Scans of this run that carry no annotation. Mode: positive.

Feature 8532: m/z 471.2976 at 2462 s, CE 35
strong (>30%): 197.052 299.177 369.231 383.152
medium (5-30%): 210.976 215.086 280.930 285.241 350.995 453.083

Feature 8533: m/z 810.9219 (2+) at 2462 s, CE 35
strong (>30%): 680.082 736.577
medium (5-30%): 665.966 680.920 722.381 737.482 788.082 793.183 1164.494 1165.486

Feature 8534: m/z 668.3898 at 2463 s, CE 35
strong (>30%): 299.200 470.954
medium (5-30%): 469.938 506.146
weak (<5%): 369.162

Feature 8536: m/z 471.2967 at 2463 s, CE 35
strong (>30%): 197.017 299.084 369.293 383.216
medium (5-30%): 211.005 281.165 350.683 368.653 453.103
weak (<5%): 215.130

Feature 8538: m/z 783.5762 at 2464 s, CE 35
strong (>30%): 472.310 502.446 503.391 521.251
medium (5-30%): 383.172 422.906 517.320 599.377 600.766 765.028

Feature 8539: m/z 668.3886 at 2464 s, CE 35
strong (>30%): 299.090 470.927
medium (5-30%): 470.156 506.221
weak (<5%): 281.120 369.332

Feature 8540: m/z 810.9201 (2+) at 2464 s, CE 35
strong (>30%): 679.797 680.433 736.290 736.952 788.083 1164.523
medium (5-30%): 665.808 793.159 1065.454 1165.481

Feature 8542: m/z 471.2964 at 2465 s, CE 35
strong (>30%): 299.190 369.165 383.221
medium (5-30%): 155.168 196.952 211.125 281.243 452.809 462.461
weak (<5%): 215.197

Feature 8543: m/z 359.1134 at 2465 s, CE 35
strong (>30%): 344.127
medium (5-30%): 345.140

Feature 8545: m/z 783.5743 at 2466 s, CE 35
strong (>30%): 502.451 503.479 520.315
medium (5-30%): 264.317 521.309 600.803 607.617 671.157
weak (<5%): 708.118 727.559

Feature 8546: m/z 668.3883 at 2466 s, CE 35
strong (>30%): 299.085 470.950
medium (5-30%): 369.263 470.159
weak (<5%): 280.984 506.165 614.569

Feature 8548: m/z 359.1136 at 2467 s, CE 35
strong (>30%): 344.096
medium (5-30%): 345.131

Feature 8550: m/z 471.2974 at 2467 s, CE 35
strong (>30%): 299.172 369.205 383.216
medium (5-30%): 197.067 211.100 281.110 351.887 414.453 453.040
weak (<5%): 342.408

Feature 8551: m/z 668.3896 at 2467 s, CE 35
strong (>30%): 299.178 470.840
medium (5-30%): 470.008 506.064
weak (<5%): 369.256

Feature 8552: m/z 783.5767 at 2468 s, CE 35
strong (>30%): 502.341 520.281 521.602
medium (5-30%): 299.144 428.098 503.515 587.187 600.048 621.360 768.054

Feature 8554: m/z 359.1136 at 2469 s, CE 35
strong (>30%): 344.140
medium (5-30%): 345.123

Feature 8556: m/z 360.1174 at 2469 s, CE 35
strong (>30%): 345.188
medium (5-30%): 344.310 346.194

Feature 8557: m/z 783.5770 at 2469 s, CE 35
strong (>30%): 502.333 503.426 520.372 521.405 559.096
medium (5-30%): 445.993 611.138 723.400 765.331 768.040

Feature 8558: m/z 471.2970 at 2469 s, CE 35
strong (>30%): 299.127 369.255 383.177
medium (5-30%): 196.967 211.173 281.152 327.136 333.277 350.938 452.789

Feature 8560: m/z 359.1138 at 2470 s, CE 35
strong (>30%): 344.087
medium (5-30%): 345.127

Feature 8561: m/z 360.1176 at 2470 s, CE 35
strong (>30%): 345.166
medium (5-30%): 344.311 346.271

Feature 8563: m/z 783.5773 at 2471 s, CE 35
strong (>30%): 502.320 503.481 521.480
medium (5-30%): 401.413 520.215 709.404 730.304 765.501 768.029 769.167

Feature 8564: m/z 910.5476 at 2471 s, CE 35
strong (>30%): 632.041 684.216 835.934 852.562 856.163 892.389
medium (5-30%): 603.111 683.601 687.116 863.992

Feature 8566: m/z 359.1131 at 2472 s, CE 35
strong (>30%): 344.130
medium (5-30%): 345.200

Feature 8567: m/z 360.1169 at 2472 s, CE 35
strong (>30%): 345.105
medium (5-30%): 344.215 346.147

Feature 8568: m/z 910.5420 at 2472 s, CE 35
strong (>30%): 578.611 630.364 638.553 683.335 684.604 851.713 880.848
medium (5-30%): 631.219 648.437 720.295

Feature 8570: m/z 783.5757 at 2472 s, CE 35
strong (>30%): 502.519 503.395 520.391 521.213 671.700 768.020 769.207
medium (5-30%): 599.778 748.199 766.925

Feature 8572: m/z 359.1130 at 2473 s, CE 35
strong (>30%): 344.129
medium (5-30%): 345.232

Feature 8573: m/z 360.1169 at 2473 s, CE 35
strong (>30%): 345.130
medium (5-30%): 344.344 346.127

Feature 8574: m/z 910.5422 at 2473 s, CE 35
strong (>30%): 469.358 558.395 631.276 632.350 684.450 757.604 865.473
medium (5-30%): 682.552 758.774 808.675

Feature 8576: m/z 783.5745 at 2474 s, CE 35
strong (>30%): 502.282 503.347 520.334 768.206
medium (5-30%): 521.434 558.822 565.508 683.332 751.690 753.193

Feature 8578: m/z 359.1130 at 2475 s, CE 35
strong (>30%): 344.063
medium (5-30%): 345.135

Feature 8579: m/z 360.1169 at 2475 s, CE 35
strong (>30%): 345.101
medium (5-30%): 344.215 346.207

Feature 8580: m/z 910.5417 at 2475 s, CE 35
strong (>30%): 612.677 631.247 632.178 639.545 650.259 682.338 684.683 756.486 808.842 860.325

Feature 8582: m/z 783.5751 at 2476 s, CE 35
strong (>30%): 502.198 503.357 520.595 521.295 558.955 685.736 716.899 752.591 755.487 769.235

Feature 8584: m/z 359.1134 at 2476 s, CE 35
strong (>30%): 344.139
medium (5-30%): 345.245

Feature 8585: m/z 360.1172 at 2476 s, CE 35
strong (>30%): 345.114
medium (5-30%): 344.109 346.156

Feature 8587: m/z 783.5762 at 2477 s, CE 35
strong (>30%): 502.438 503.506 520.315 767.859
medium (5-30%): 431.904 621.197 695.400 765.683 768.502 769.345

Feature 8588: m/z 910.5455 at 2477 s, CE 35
strong (>30%): 405.187 469.471 519.532 626.423 631.243 632.430 681.252 682.827 684.301 684.990

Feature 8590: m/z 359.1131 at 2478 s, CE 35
strong (>30%): 344.130
medium (5-30%): 345.159

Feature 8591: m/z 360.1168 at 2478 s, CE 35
strong (>30%): 345.176
medium (5-30%): 344.318 346.163

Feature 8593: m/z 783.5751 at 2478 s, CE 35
strong (>30%): 502.409 503.403 520.237 521.405 765.560 768.007
medium (5-30%): 501.599 611.651 621.534 725.212

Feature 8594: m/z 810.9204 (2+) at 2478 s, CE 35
strong (>30%): 679.852 736.372 736.994
medium (5-30%): 665.762 680.487 722.566 787.790 793.060 1164.434 1165.496

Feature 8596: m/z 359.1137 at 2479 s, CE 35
strong (>30%): 344.121
medium (5-30%): 345.195

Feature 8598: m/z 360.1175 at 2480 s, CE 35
strong (>30%): 345.116
medium (5-30%): 344.104 346.137

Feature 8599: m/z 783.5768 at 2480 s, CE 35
strong (>30%): 502.518 503.527 520.259 521.429
medium (5-30%): 504.276 599.226 671.515 723.518 768.134 769.191

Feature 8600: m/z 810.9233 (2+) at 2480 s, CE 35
strong (>30%): 736.535
medium (5-30%): 679.828 680.523 722.632 737.412 787.885 788.662 793.499 1164.554 1165.552

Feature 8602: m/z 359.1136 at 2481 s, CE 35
strong (>30%): 344.108
medium (5-30%): 345.125

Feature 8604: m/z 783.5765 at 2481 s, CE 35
strong (>30%): 502.413 503.286 521.251
medium (5-30%): 282.777 520.379 625.218 723.520 729.912 747.361 768.206

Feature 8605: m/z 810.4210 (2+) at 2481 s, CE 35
strong (>30%): 679.817 680.442 736.378 737.009
medium (5-30%): 666.061 722.603 788.075 1065.374 1164.449 1165.511

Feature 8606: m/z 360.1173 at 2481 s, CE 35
strong (>30%): 345.169
medium (5-30%): 344.320 346.200

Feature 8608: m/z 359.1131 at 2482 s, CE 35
strong (>30%): 344.153
medium (5-30%): 345.164

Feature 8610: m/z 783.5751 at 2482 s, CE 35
strong (>30%): 502.314 503.441 521.244 611.102 644.642 699.440
medium (5-30%): 390.774 600.582 652.079 693.309

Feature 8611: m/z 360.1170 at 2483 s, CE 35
strong (>30%): 345.046
medium (5-30%): 346.241

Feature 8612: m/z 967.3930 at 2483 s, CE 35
strong (>30%): 418.490 486.451 524.501 687.512 760.001 768.595 840.046 853.402 863.651 921.232

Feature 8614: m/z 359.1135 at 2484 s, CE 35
strong (>30%): 344.080
medium (5-30%): 345.127

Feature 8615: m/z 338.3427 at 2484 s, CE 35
strong (>30%): 321.266
medium (5-30%): 163.177 226.223 240.221 254.314 282.244
weak (<5%): 111.151 121.106 177.179 198.180

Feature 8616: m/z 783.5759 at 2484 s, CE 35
strong (>30%): 502.480 503.346 520.383 559.203
medium (5-30%): 425.293 521.302 523.145 560.326 598.418 599.343

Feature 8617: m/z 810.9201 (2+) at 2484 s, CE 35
strong (>30%): 680.079 736.348 737.018 788.087
medium (5-30%): 666.103 722.620 727.569 1065.415 1164.471 1165.512

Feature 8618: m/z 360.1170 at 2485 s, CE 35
strong (>30%): 345.148
medium (5-30%): 344.322
weak (<5%): 346.166

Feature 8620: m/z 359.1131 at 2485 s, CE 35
strong (>30%): 344.082
medium (5-30%): 345.129

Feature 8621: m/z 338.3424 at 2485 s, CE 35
strong (>30%): 303.316 321.336
medium (5-30%): 149.170 226.274 240.163 254.297 268.302 282.329
weak (<5%): 135.136 184.180

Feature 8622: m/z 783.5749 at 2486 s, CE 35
strong (>30%): 502.298 503.329 520.520 521.564 600.417 612.703
medium (5-30%): 383.456 671.350 727.742 765.317

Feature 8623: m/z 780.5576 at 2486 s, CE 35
strong (>30%): 500.368 501.517 502.514 518.304 520.335 548.751 667.130 762.347 763.189 766.155

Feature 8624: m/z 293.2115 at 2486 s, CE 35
strong (>30%): 275.228
medium (5-30%): 171.185 257.193
weak (<5%): 125.141 169.210

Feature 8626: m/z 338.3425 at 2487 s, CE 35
strong (>30%): 303.342 321.268
medium (5-30%): 149.161 163.199 184.131 205.224 212.216 240.253 254.266
weak (<5%): 282.343

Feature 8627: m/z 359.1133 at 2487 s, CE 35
strong (>30%): 344.090
medium (5-30%): 345.125

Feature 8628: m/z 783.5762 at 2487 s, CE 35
strong (>30%): 502.244 503.425 520.404 521.265 558.478 559.143 600.505
medium (5-30%): 553.762 700.803 774.189

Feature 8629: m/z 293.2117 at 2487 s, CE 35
strong (>30%): 275.248
medium (5-30%): 169.150 171.204
weak (<5%): 257.268

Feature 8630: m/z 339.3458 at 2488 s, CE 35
strong (>30%): 304.251 322.228
medium (5-30%): 241.248
weak (<5%): 136.182 164.176 283.194

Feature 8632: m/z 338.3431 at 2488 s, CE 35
strong (>30%): 303.297 321.293
medium (5-30%): 212.215 240.255 254.299 268.292
weak (<5%): 121.145 135.120 177.219 184.179

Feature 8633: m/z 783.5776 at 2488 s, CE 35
strong (>30%): 466.192 502.461 503.486 553.777 558.895 765.317
medium (5-30%): 445.950 600.367 626.701 671.373

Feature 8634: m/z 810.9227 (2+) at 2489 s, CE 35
strong (>30%): 736.548
medium (5-30%): 665.845 679.814 680.469 722.612 788.070 793.197 1065.506 1164.486 1165.545

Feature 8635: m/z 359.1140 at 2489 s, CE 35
strong (>30%): 344.113
medium (5-30%): 345.126

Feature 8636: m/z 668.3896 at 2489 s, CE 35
strong (>30%): 299.115 470.966
medium (5-30%): 369.223 470.023 505.786
weak (<5%): 285.107 383.211 475.312 650.449

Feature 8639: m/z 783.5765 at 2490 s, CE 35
strong (>30%): 502.449 503.717 521.370
medium (5-30%): 353.852 501.005 501.707 520.264 556.276 647.402 652.227

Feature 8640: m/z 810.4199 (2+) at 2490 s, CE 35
strong (>30%): 736.562
medium (5-30%): 666.075 679.843 680.470 722.414 737.442 788.117 1164.540 1165.570 1221.477

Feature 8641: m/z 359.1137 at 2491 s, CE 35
strong (>30%): 344.068
medium (5-30%): 345.222

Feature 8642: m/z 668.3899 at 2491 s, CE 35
strong (>30%): 299.165 470.929
medium (5-30%): 469.914 506.114
weak (<5%): 369.263 475.197

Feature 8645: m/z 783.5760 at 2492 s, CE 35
strong (>30%): 502.402 503.479 520.632
medium (5-30%): 317.869 342.935 446.183 521.548 597.442 639.131 645.520

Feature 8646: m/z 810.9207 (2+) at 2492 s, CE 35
strong (>30%): 679.799 680.473 736.290 736.961 788.011
medium (5-30%): 666.033 722.794 1164.498 1165.552 1221.497

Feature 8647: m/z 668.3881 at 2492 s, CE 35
strong (>30%): 299.171 470.910
medium (5-30%): 369.173 470.176 506.057
weak (<5%): 383.297

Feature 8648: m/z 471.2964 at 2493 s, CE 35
strong (>30%): 299.208 369.266 383.165
medium (5-30%): 155.193 197.016 211.003 215.166 280.963 330.944 351.201

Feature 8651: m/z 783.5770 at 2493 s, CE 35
strong (>30%): 502.330 503.463 520.184
medium (5-30%): 320.306 439.302 468.375 521.133 559.226 651.177 695.406

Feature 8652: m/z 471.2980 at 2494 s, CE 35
strong (>30%): 299.190 369.263 383.159
medium (5-30%): 155.151 196.928 211.101 215.199 281.149 330.940 461.829

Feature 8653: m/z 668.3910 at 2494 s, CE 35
strong (>30%): 299.179 471.006
medium (5-30%): 470.337 506.081
weak (<5%): 369.195 614.387

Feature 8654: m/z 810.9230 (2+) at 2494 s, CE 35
strong (>30%): 680.176 736.355 736.996
medium (5-30%): 666.055 722.599 787.831 788.607 1065.482 1164.488 1165.546

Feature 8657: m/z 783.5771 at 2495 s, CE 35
strong (>30%): 502.331 503.426 520.442 521.389
medium (5-30%): 309.286 561.485 586.418 621.315 751.549 765.737

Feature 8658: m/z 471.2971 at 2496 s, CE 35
strong (>30%): 299.108 369.164 383.070
medium (5-30%): 196.934 211.046 280.809 326.189 389.920 452.452 453.543

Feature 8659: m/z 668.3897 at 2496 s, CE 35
strong (>30%): 299.178 470.895
medium (5-30%): 470.106 505.965
weak (<5%): 280.689 369.334 475.105

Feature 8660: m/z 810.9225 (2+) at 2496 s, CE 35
strong (>30%): 680.477 736.585
medium (5-30%): 679.762 722.355 737.456 787.798 788.562 1164.477 1165.537 1221.520

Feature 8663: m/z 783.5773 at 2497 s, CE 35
strong (>30%): 502.195 503.301 520.416 521.289 722.186
medium (5-30%): 374.793 493.533 600.307 711.354 763.895

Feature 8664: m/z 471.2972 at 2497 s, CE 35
strong (>30%): 197.079 299.188 369.217 383.234
medium (5-30%): 155.044 210.953 215.125 281.237 351.003 453.182

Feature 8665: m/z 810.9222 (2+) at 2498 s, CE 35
strong (>30%): 680.056 736.296 736.970 788.035
medium (5-30%): 666.067 722.605 793.190 1065.320 1164.456 1165.514

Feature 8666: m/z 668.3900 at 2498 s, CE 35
strong (>30%): 299.099 470.752
medium (5-30%): 506.036
weak (<5%): 369.212

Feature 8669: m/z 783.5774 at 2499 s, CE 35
strong (>30%): 502.385 520.414
medium (5-30%): 359.443 503.463 521.309 552.976 600.295 621.547 668.793 765.487

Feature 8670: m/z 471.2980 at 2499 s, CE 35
strong (>30%): 299.149 369.205 383.247
medium (5-30%): 197.037 211.136 281.054 331.078 453.112 457.073 462.393

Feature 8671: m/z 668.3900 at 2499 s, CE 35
strong (>30%): 299.191 470.838
medium (5-30%): 470.236 506.099
weak (<5%): 285.184 369.229

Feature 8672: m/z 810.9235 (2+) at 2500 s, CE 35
strong (>30%): 736.652
medium (5-30%): 666.037 679.765 680.453 722.625 788.087 793.129 1164.532 1165.525 1221.552

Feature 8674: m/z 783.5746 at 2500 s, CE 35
strong (>30%): 502.424 503.438 520.365
medium (5-30%): 471.557 559.083 591.790 642.527 656.365 739.200 742.605

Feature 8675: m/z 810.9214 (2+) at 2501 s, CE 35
strong (>30%): 680.073 736.520
medium (5-30%): 666.036 722.620 737.389 788.068 1065.401 1164.463 1165.559 1221.471

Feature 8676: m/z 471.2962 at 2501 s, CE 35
strong (>30%): 299.131 369.249 383.198
medium (5-30%): 197.036 281.046 322.174 331.054 342.999 452.955 461.838

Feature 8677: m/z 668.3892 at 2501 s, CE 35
strong (>30%): 299.194 470.997
medium (5-30%): 285.297 470.226 475.099 506.104
weak (<5%): 369.246 438.078 469.345 650.499

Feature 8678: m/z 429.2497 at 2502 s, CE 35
strong (>30%): 197.119 269.111 285.212 341.209
medium (5-30%): 127.139 313.003 323.109 371.111 411.372 421.002

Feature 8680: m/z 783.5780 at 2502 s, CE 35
strong (>30%): 502.426 503.493 520.303 521.495 559.069
medium (5-30%): 560.412 591.257 604.225 643.546 765.487

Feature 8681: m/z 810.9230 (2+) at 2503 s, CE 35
strong (>30%): 680.051 736.802
medium (5-30%): 666.529 722.583 736.190 787.841 788.444 1065.517 1164.427 1165.477

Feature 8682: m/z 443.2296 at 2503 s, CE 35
strong (>30%): 127.134 197.024 299.138 341.136
medium (5-30%): 131.115 210.921 253.195 266.867 322.865 355.087

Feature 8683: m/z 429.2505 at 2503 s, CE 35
strong (>30%): 126.926 285.216 341.122 411.087
medium (5-30%): 197.018 319.104 337.393 383.344 384.770 405.740

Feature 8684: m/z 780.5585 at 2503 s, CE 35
strong (>30%): 299.182 520.417 697.549 762.521
medium (5-30%): 406.385 500.450 565.505 617.149 639.542 655.475

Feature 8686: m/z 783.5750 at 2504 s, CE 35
strong (>30%): 502.357 503.383 560.145 607.355
medium (5-30%): 478.457 521.559 543.492 621.322 641.319 733.307

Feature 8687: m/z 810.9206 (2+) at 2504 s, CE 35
strong (>30%): 680.044 736.555
medium (5-30%): 722.647 737.383 787.848 788.564 793.257 1065.499 1164.497 1165.571

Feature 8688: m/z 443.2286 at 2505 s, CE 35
strong (>30%): 196.980 299.123 341.114
medium (5-30%): 211.014 215.022 267.073 323.010 355.164 425.272
weak (<5%): 253.039

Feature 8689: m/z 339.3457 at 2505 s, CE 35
strong (>30%): 304.226 322.255
weak (<5%): 121.136 135.175 149.191 163.204 164.206 226.190 241.239 255.306

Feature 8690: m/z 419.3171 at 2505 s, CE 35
strong (>30%): 126.997 149.131 274.137 274.834 293.096 335.255
medium (5-30%): 277.741 333.276 373.134 406.240

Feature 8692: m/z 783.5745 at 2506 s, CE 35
strong (>30%): 502.464 520.225 521.430 747.382
medium (5-30%): 503.398 509.583 526.063 560.003 573.432 603.613

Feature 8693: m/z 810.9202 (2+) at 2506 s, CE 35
strong (>30%): 736.563
medium (5-30%): 666.119 679.774 680.430 722.730 737.371 787.774 788.498 1164.556 1165.494

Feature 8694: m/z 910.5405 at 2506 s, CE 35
strong (>30%): 261.915 520.384 613.096 626.406 681.440 683.401 781.627 823.748 858.838 892.535

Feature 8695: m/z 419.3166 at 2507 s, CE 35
strong (>30%): 184.081 241.236 277.779 283.770 293.359 333.323 336.157 401.352 410.210 411.086

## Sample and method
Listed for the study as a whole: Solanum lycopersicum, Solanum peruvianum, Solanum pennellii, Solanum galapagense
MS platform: LTQ-FT (Thermo Fisher Scientific)
Sample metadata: cultivar: LA0716; organism: Solanum pennellii; tissue: fruit
Study: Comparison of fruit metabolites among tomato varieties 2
